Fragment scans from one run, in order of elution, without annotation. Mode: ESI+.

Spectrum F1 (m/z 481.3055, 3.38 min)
103.0394:22 103.0765:34 133.0840:60 177.1232:23 336.1008:23 344.2346:26 471.4892:25 479.1628:27 479.2469:100 479.7482:71

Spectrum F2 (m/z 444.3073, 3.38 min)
103.0437:30 133.0837:73 238.1363:42 249.1709:38 277.1422:32 297.0995:31 337.6683:31 374.2030:31 427.2913:100 440.2559:34

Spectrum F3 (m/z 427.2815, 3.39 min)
226.1696:69 233.0690:55 235.1479:68 243.1220:53 249.1648:51 267.1429:73 311.2484:69 368.2606:68 406.1465:52 425.7364:100

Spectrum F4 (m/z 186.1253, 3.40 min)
85.0479:30 121.0678:42 127.0910:28 137.0254:36 145.1075:100 146.1105:35 158.1134:36 160.9059:32 162.0984:30 163.1158:42

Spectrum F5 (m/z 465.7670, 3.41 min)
103.0410:24 119.0692:16 133.0825:23 209.0628:12 327.2333:12 335.1815:14 343.1421:12 443.2083:13 463.2514:100 464.2486:27

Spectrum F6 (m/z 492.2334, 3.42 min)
89.0595:40 133.0854:46 177.1116:28 193.0508:100 221.1389:14 237.0762:68 472.7985:15 475.2173:81 476.2201:32 483.2778:46

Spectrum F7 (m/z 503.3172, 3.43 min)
89.0603:46 133.0860:72 163.0798:13 177.1132:100 221.1405:28 295.6850:13 353.2198:14 501.2516:43 501.7653:42 503.3137:30

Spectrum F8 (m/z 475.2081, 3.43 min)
103.0404:33 133.0866:84 139.0793:34 177.1149:55 178.0687:30 193.0474:100 221.1368:42 237.0767:51 281.1001:33 457.2137:36

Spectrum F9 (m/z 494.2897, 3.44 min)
89.0584:65 103.0406:10 133.0856:71 134.0888:10 177.1124:100 199.1251:14 221.1398:17 243.1549:19 265.1638:11 475.2107:14

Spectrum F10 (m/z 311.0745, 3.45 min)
108.0431:41 127.0526:7 156.0113:59 156.0771:100 157.0770:10 172.0450:8 173.0556:15 218.0233:42 219.0290:12 245.1014:19

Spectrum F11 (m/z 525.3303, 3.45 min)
87.0468:46 133.0870:100 177.1084:67 309.7009:41 353.2270:39 516.8298:60 517.3193:89 517.8203:63 523.1497:42 525.3327:55

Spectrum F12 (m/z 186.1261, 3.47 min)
127.0897:11 128.0911:12 158.1152:16 161.0919:9 162.0086:12 163.1143:46 164.1164:12 169.1171:6 186.1293:100

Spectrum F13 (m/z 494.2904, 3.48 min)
90.0631:46 135.0963:46 176.1320:40 177.1105:100 235.1164:46 258.1735:40 320.2349:45 333.0598:46 485.2407:42 490.9400:41

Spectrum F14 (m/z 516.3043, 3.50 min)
89.0588:35 131.0712:22 133.0858:100 177.1129:56 193.0505:19 237.0776:16 243.1543:23 353.2176:19 509.8054:29 516.3007:27

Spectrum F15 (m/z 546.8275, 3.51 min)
87.0419:14 89.0603:45 133.0869:100 155.0973:16 177.1123:61 199.1242:23 221.1377:66 265.1635:17 538.3358:12 545.2863:20

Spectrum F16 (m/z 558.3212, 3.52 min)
89.0599:64 133.0863:100 177.1118:62 265.1617:22 546.8479:21 547.3427:36 549.3173:48 549.8203:17 555.3500:22 555.8504:14

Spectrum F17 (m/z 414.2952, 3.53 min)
93.0803:16 130.0670:18 161.1145:35 228.1158:54 267.9693:19 317.7129:18 353.1248:22 381.1750:16 397.2819:100 412.2850:37

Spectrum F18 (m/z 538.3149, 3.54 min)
133.0847:100 177.1102:57 221.1379:46 226.1074:30 228.1287:20 239.1280:25 281.1104:22 300.2034:20 325.1292:23 487.7940:22

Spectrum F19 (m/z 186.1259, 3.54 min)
100.0635:17 117.9777:19 122.1053:13 127.0855:15 128.0960:14 133.1010:15 145.1010:30 151.1208:16 163.1161:100 168.1121:15

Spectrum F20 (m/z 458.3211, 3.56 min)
87.0453:25 103.0793:47 107.0127:29 147.1026:25 159.0989:22 175.1376:22 263.1855:23 441.3092:100 442.3110:25 452.2349:27

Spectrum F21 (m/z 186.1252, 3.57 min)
99.0612:12 115.9543:15 163.1180:100 181.1220:6

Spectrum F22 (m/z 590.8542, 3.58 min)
89.0586:51 117.0924:17 133.0860:100 134.0907:16 177.1114:60 221.1424:25 252.1612:15 265.1611:23 353.2110:14 589.3137:34

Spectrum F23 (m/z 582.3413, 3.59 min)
89.0579:28 133.0859:100 177.1138:32 221.1387:54 243.1542:47 265.1629:21 397.2619:17 576.3422:24 580.3332:16 582.3442:16

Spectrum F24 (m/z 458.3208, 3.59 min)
101.0572:25 103.0724:13 116.0798:17 133.0863:19 147.0996:65 161.1149:13 175.1357:27 205.1451:14 441.3073:100 442.3099:24

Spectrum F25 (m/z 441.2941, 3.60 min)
99.0816:44 103.0754:100 117.0901:36 147.1038:66 153.0542:30 216.1227:29 231.1199:34 307.2220:32 359.0204:30 434.2718:33

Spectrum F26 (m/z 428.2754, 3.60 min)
117.0911:43 161.1191:32 196.0804:45 228.1215:35 353.2177:39 367.1409:36 380.6573:42 409.2045:48 411.2563:100 412.2569:44

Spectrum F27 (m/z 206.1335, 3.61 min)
95.0484:37 102.0506:28 143.1093:37 170.1158:100 178.1183:30 188.1262:74 189.1253:32

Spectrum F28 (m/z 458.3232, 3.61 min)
117.0904:21 159.0542:15 161.1147:22 175.1314:15 205.1439:21 335.1989:16 371.2324:13 441.3080:100 442.3077:31 456.3316:21

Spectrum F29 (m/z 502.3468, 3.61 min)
205.1427:33 297.0207:24 327.1969:36 409.2802:27 459.8261:26 485.3248:100 486.3329:56 487.3520:35 499.5974:23 500.3368:34

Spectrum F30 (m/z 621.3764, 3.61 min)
89.0584:51 133.0867:100 177.1108:67 193.0489:68 221.1363:32 265.1751:24 607.3003:25 612.8787:57 613.3824:30 615.8559:25

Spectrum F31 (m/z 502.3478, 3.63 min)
89.0593:15 101.0595:18 103.0789:15 161.1183:18 177.1105:24 205.1434:18 263.1851:15 485.3315:84 500.3251:17 502.3544:100

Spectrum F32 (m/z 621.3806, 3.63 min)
89.0615:13 133.0856:100 177.1103:38 237.0682:23 558.0176:19 575.4821:13 612.8799:23 613.3896:13 615.3715:13 618.4088:11

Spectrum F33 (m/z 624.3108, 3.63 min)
133.0856:51 177.1140:42 178.1205:11 193.0504:18 221.1403:40 244.1259:12 607.2962:19 613.3723:16 621.3948:18 622.0231:100

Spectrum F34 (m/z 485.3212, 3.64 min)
145.0852:65 161.1244:81 199.9689:87 203.0642:68 217.1501:76 263.1579:68 277.2089:100 316.1892:70 343.1918:87 418.7757:84

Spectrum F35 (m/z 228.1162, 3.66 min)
93.0376:9 147.2746:7 147.6486:7 148.2427:6 209.1256:16 228.1178:100

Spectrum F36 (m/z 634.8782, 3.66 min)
133.0869:100 237.0785:65 243.1514:66 251.0554:32 318.2154:32 353.2194:44 617.3642:35 626.5410:49 626.9056:43 631.9051:46

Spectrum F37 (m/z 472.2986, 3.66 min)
103.0393:97 134.0877:55 232.1338:57 233.0663:81 251.1018:57 277.1603:55 433.1682:59 438.0428:71 453.2509:58 455.2785:100

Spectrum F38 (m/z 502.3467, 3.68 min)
133.0834:42 146.0968:19 147.1037:16 148.1194:16 205.1481:17 219.1552:21 271.1844:16 356.6694:17 485.3395:100 486.3301:25

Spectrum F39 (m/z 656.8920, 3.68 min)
89.0600:100 133.0858:71 177.1102:93 243.1569:45 265.1624:44 274.1818:36 553.3033:40 653.0924:41 655.3453:78 656.8981:54

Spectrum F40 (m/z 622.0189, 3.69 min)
124.0815:81 177.1118:98 193.0466:86 329.9597:77 374.0224:77 539.9946:78 552.1786:99 558.0089:100 619.0237:77 620.4548:83

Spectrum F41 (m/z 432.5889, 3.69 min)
89.0599:33 103.0395:21 133.0864:42 168.1088:18 177.1118:72 228.1190:100 284.1871:16 293.2040:22 368.1712:20 415.2460:28

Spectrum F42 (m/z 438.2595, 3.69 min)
83.0642:34 87.0498:32 89.0624:41 133.0851:100 168.1071:37 173.1464:40 177.1146:50 188.1034:35 222.1431:34 249.1471:42

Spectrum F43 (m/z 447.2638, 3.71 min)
89.0600:52 103.0416:12 130.0907:11 133.0850:100 146.0955:11 155.0968:15 177.1119:33 221.1349:30 403.9853:11 415.2500:14

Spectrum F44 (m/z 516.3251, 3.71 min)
87.0422:31 101.0586:100 117.0518:54 185.1702:27 217.0837:32 277.1700:62 341.2175:28 356.1506:27 499.3177:46 500.2998:31

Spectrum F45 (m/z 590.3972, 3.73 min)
133.0912:39 177.1107:41 191.1255:28 231.1654:27 321.1325:29 453.3096:26 568.0530:26 573.3837:100 574.3867:31 576.2917:29

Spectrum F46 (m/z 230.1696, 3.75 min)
149.1368:11 166.1608:36 184.1678:19 193.1259:14 194.1573:17 200.9701:7 211.0698:14 212.1685:100 212.2009:9 213.1641:13

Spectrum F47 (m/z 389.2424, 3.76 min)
86.0582:88 129.0888:84 155.0952:85 226.1647:80 257.1909:90 329.2114:100 336.2274:83 343.1796:82 355.2377:86 387.2720:85

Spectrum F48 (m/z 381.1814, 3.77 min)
89.0566:20 187.1130:22 191.1085:100 192.1164:22 219.0983:24 301.1855:26 317.1746:49 335.1877:34 345.1668:25 363.1780:31

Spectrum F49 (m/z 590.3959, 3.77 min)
89.0611:71 103.0749:97 123.0271:42 133.0848:90 191.1181:52 282.0652:43 530.3191:47 557.2717:46 573.3881:94 588.3979:100

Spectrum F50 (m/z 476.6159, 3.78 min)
89.0609:100 102.0695:52 104.0558:32 125.9735:45 178.1151:31 220.1252:28 233.0779:34 261.1903:41 391.1508:29 473.7105:28

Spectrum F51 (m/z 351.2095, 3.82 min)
96.0887:14 159.0818:13 161.0983:18 185.1293:23 244.0733:15 275.1616:14 287.1982:39 315.1968:32 333.2052:100 334.2107:19

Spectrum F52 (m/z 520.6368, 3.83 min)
80.0552:34 89.0624:34 102.0674:19 131.0705:14 133.0855:92 168.1028:17 177.1134:100 199.1314:31 221.1386:53 265.1643:18

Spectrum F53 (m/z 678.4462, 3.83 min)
147.1065:80 177.1088:44 205.1490:60 215.1273:38 237.1159:41 308.9908:41 405.0180:38 614.2997:43 661.4288:100 676.4473:46

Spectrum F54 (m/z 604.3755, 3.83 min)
86.0973:65 114.0890:65 183.1136:78 292.9711:71 323.0251:87 335.1472:79 341.2526:81 467.7491:69 499.2229:100 592.8224:73

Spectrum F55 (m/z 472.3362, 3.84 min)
103.0755:21 115.0744:23 118.0854:19 123.1226:20 147.0973:18 233.1824:24 277.1990:33 455.3168:100 456.3232:25 472.3431:65

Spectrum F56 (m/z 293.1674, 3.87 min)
119.0842:23 124.0505:22 155.1121:23 157.0501:48 203.0909:52 220.1884:25 229.1607:100 231.0828:40 247.1715:98 275.1537:20

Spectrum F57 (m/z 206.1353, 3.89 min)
85.0875:4 96.0494:4 102.0570:4 170.1186:5 171.1376:3 175.0792:5 177.0196:4 188.1282:16 193.0928:2 206.1389:100

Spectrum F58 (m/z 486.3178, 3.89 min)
152.0594:32 153.0901:32 177.1090:24 221.1180:43 257.1347:26 375.1033:29 469.2917:100 470.3035:30 476.2491:26 486.3228:81

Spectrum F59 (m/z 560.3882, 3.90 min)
89.0585:20 103.0383:18 117.0896:17 205.1410:25 233.1771:18 365.2570:21 470.4763:19 542.6694:23 543.3818:31 560.3959:100

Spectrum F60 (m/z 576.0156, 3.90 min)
133.0862:100 168.1067:22 177.1125:84 219.1225:16 221.1354:42 265.1663:37 309.1931:20 371.2324:16 374.2272:18 415.2473:16

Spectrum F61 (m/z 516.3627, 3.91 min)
111.0756:25 117.0919:20 147.0988:31 191.1298:32 219.1552:25 354.2335:23 477.7675:20 499.3479:100 500.3506:23 501.3598:23

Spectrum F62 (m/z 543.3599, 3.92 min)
87.0448:98 89.0569:88 95.0125:51 101.0620:51 103.0736:69 133.0862:58 161.1196:100 191.1273:57 205.1416:54 394.1735:57

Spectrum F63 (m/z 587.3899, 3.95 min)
89.0652:75 103.0705:84 117.0241:64 133.0901:83 177.1075:83 315.1522:64 351.2276:94 472.1204:84 584.3445:68 585.3275:100

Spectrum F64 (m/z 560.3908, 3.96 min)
177.1114:15 215.0913:15 228.1196:14 232.1298:17 263.1848:29 543.3759:16 544.3698:16 551.2203:15 558.3847:15 560.3976:100

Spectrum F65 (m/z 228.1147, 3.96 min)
111.0476:64 209.1511:100

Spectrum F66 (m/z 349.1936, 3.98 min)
121.0895:17 153.0629:17 213.1276:17 228.1464:18 257.1858:46 284.1741:17 285.1824:45 331.1874:100 332.1943:25 333.2126:51

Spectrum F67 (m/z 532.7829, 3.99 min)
87.0425:51 103.0424:35 133.0840:100 166.0880:42 193.0459:55 228.1198:54 237.0805:31 406.2310:47 513.3465:35 530.3828:45

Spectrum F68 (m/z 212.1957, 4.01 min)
125.9841:55 155.1391:48 157.0991:72 170.9424:62 192.9685:100 193.1559:25

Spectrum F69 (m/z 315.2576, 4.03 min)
212.2002:100 213.2040:11 315.2623:15

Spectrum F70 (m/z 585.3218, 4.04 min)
133.0833:39 148.0548:21 175.0937:23 193.0498:100 237.0739:88 265.1740:24 351.1346:23 371.2290:21 483.2430:22 581.7115:32

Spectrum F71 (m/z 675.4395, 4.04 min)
89.0605:39 133.0841:100 147.1010:44 177.1117:55 439.2888:50 453.3044:35 603.5156:33 606.3147:34 631.3354:33 657.6863:38

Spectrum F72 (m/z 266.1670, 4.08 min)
175.0747:47 189.1094:40 202.8402:35 214.7795:18 229.1325:71 235.0926:81 239.1741:66 250.1708:100

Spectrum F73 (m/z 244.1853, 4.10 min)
107.0132:16 121.1005:10 180.1725:11 181.1590:11 192.1409:2 198.1845:3 226.1820:100 234.1797:3 244.1844:10

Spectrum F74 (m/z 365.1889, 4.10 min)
177.0658:19 237.1591:17 283.1676:17 285.1871:29 301.1805:32 303.1966:20 319.1833:28 347.1828:100 363.1778:31 365.1934:54

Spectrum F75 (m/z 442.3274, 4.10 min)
117.0896:32 178.1197:31 181.1243:37 191.0677:31 193.0453:51 299.0860:37 323.1671:46 379.1725:33 425.3076:100 442.3228:40

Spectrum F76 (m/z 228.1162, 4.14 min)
151.0399:97 167.1307:87 179.0042:57 197.0822:86 199.0835:100 204.9720:65

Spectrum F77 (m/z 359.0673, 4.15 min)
149.0236:8 193.0495:100 194.0529:8 195.0565:3 297.0312:4 298.0426:3 313.0706:3 315.0953:3 341.0669:15 342.0704:3

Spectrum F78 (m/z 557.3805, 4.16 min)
115.0769:23 161.1222:37 219.1582:29 228.1212:100 265.1654:26 279.2265:22 303.0471:23 353.2322:73 354.2327:26 497.0206:28

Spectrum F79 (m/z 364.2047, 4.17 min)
107.0882:14 163.1135:19 199.1091:13 227.1428:14 255.1747:73 272.1581:13 301.1868:16 316.2019:100 317.2075:43 333.2077:21

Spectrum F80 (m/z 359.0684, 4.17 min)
121.0290:5 149.0237:13 189.0868:5 193.0468:100 194.0589:6 228.1193:6 301.2134:12 304.1743:8 341.0610:7 357.2733:5

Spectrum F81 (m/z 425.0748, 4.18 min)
102.0666:68 135.1178:77 177.1038:94 215.1250:67 289.1295:99 303.1416:74 308.1846:68 308.2124:81 387.3763:100 423.2358:71

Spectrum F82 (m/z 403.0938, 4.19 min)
89.0600:6 193.0491:100 194.0552:9 237.0737:29 341.0657:20 342.0627:4 359.0779:29 385.0923:54 386.0905:12 387.0998:6

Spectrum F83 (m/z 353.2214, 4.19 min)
193.0455:82 269.1361:63 281.1529:56 289.2133:100 309.2065:57 310.9433:62 335.1808:70 351.2171:76 351.2379:59 351.2882:57

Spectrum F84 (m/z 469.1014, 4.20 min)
133.0849:20 134.0908:8 146.0928:12 151.0596:10 177.1108:36 193.0499:14 227.1503:8 299.0577:8 401.1076:8 469.1074:100

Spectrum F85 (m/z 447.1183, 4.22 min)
89.0587:12 177.1096:18 193.0517:23 237.0738:100 238.0782:26 341.0710:30 385.0886:65 386.1016:18 429.1165:76 430.1255:12

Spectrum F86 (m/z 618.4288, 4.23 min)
200.1078:94 375.2145:60 454.2802:64 508.2962:82 547.3070:66 559.3005:64 576.2737:65 601.4169:92 608.8271:61 616.4246:100

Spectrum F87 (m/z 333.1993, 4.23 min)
115.0391:26 147.0971:23 227.0984:29 241.1958:21 269.1856:28 269.2178:26 298.1855:26 315.1965:100 317.2045:28 331.1937:24

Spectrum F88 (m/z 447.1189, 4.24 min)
145.1133:21 193.0458:22 237.0765:54 252.2125:19 265.1630:20 281.1076:37 385.0880:100 386.2229:23 429.1195:40 429.1573:23

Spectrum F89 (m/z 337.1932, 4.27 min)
109.0992:41 161.1368:34 271.2109:40 273.2194:100 277.1828:32 289.1890:43 289.2113:48 301.2412:33 319.2301:62 322.2395:34

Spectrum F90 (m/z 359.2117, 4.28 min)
83.0213:27 163.0575:27 199.1432:48 255.2120:31 273.2227:69 277.1815:40 278.1887:28 301.2125:91 319.2292:100 341.2130:69

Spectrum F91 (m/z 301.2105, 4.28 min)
169.0922:10 173.1328:44 193.1195:11 199.1494:19 255.2070:9 256.2212:15 262.1029:9 283.1462:8 283.2079:10 301.2149:100

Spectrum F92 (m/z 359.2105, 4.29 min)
139.1073:51 193.0861:46 207.1446:65 215.1816:49 273.2382:54 299.1631:100 338.3746:95 340.2222:53 341.2039:85 357.2025:48

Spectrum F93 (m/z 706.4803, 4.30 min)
89.0585:24 152.1059:22 177.1093:46 263.1355:24 371.1835:38 402.1584:22 436.2288:25 437.2187:23 704.3771:28 706.4905:100

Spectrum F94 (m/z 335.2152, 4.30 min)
215.1365:16 231.1690:15 237.1572:16 271.2030:39 277.1834:100 278.1821:19 287.1836:16 315.1904:17 317.2153:61 318.2104:18

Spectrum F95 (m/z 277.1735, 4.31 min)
97.0627:5 109.0619:9 121.1008:13 123.0800:30 139.1120:12 173.1318:9 213.1650:26 231.1735:100 232.1766:9 259.1698:11

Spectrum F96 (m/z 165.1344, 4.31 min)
82.0616:13 95.0845:17 96.0793:12 111.1143:27 111.1342:7 112.1179:17 121.1032:9 123.1019:10 138.1263:100 165.1374:30

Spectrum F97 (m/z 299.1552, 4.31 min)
133.0989:26 171.1174:20 181.1551:23 182.1162:19 183.1131:31 192.9772:22 238.0554:23 253.1968:21 297.1867:53 299.1574:100

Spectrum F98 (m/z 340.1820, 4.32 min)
187.1458:19 219.1417:30 226.1613:18 298.0332:15 299.1205:18 299.1624:100 300.1765:35 302.1786:18 321.2180:18 340.1856:19

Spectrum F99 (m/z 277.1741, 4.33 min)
95.0848:13 123.0785:14 135.0803:12 173.1333:14 213.1618:20 231.1751:100 232.1807:17 259.1715:92 260.1689:11 275.1665:52

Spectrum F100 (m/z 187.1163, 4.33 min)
127.0915:7 145.1077:8 147.1104:8 168.1015:7 169.1105:6 187.1192:100

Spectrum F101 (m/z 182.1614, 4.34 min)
97.9673:23 138.1200:14 141.9598:27 157.9761:30 159.9673:100 164.9732:46 165.1346:27 182.1623:5

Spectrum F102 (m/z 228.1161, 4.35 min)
83.0215:71 98.1126:77 145.0645:81 187.1802:54 193.1589:100 208.9989:73 211.1682:63

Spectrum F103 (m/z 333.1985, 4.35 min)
189.0876:17 201.1288:18 203.1083:68 204.1079:32 243.1247:15 269.1878:17 313.1785:24 317.2053:17 331.1875:100 333.2031:46

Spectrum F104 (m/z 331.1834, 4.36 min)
171.0745:19 172.0827:13 203.1046:100 203.1421:13 204.1079:15 209.1337:16 211.1124:14 215.1048:21 227.1432:24 229.1228:15

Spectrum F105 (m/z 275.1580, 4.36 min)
110.0607:35 121.0680:35 147.0812:56 160.0816:34 171.0783:46 186.1086:40 196.1090:50 214.0702:54 231.1749:51 239.1456:100

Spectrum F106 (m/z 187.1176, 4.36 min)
145.1072:33 163.1056:17 163.9411:25 169.9653:18 187.1213:100

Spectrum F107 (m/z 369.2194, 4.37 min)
227.0710:43 259.1243:93 287.1979:57 289.2151:46 290.1745:38 303.1934:51 305.0702:71 323.0827:100 351.2200:45 353.1598:38

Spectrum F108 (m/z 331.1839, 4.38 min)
145.0685:56 167.1155:31 171.0814:31 188.0847:32 203.1073:100 209.1296:55 215.1089:43 227.1369:53 286.1890:32 298.1830:38

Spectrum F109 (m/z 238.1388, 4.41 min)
97.1039:14 109.0641:6 117.0679:8 137.0956:15 178.1228:100 179.1265:21 219.1685:8

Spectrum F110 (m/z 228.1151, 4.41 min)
151.1479:38 163.9631:52 164.1219:21 193.1581:100 217.1514:35

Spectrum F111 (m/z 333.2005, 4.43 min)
187.1473:6 257.1889:8 269.1943:10 287.2013:8 295.2283:6 303.1929:18 304.2005:8 315.1971:11 331.1928:6 333.2054:100

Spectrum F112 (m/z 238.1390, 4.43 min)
96.0485:6 136.1048:17 137.0585:19 173.0894:18 178.0898:18 178.1231:100 178.1639:19 179.1262:17 189.0740:4

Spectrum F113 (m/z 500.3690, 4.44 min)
89.0572:51 117.0936:32 125.0677:40 133.0854:32 175.1365:70 210.7711:43 215.0762:28 325.9749:28 343.1273:26 483.3510:100

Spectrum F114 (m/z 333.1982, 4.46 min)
179.1038:78 187.1507:52 229.1591:100 243.1762:76 275.1416:54 286.2059:56 287.2012:94 291.1513:56 315.1952:70 331.2084:73

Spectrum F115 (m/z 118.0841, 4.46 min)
100.1273:18 100.1949:4 118.0862:100

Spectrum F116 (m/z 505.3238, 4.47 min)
110.0397:98 133.0910:100 193.0530:91 207.1162:73 250.2105:88 255.1206:68 310.1559:65 335.1521:68 375.2057:66 453.3636:77

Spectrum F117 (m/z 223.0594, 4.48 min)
95.0833:43 141.9601:27 142.9570:9 159.9590:48 191.0085:39 191.9989:25 195.0162:48 205.0627:32 207.0357:100 208.0392:42

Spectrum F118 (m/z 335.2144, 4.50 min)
159.1193:59 201.1650:49 243.2113:65 261.2213:57 271.2066:78 272.2087:34 289.2151:49 307.2260:46 315.1961:41 317.2095:100

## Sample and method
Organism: Homo sapiens
MS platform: maXis
Preparation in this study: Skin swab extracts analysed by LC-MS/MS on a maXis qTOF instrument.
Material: skin swab extract
Project: skin swabs
Accession: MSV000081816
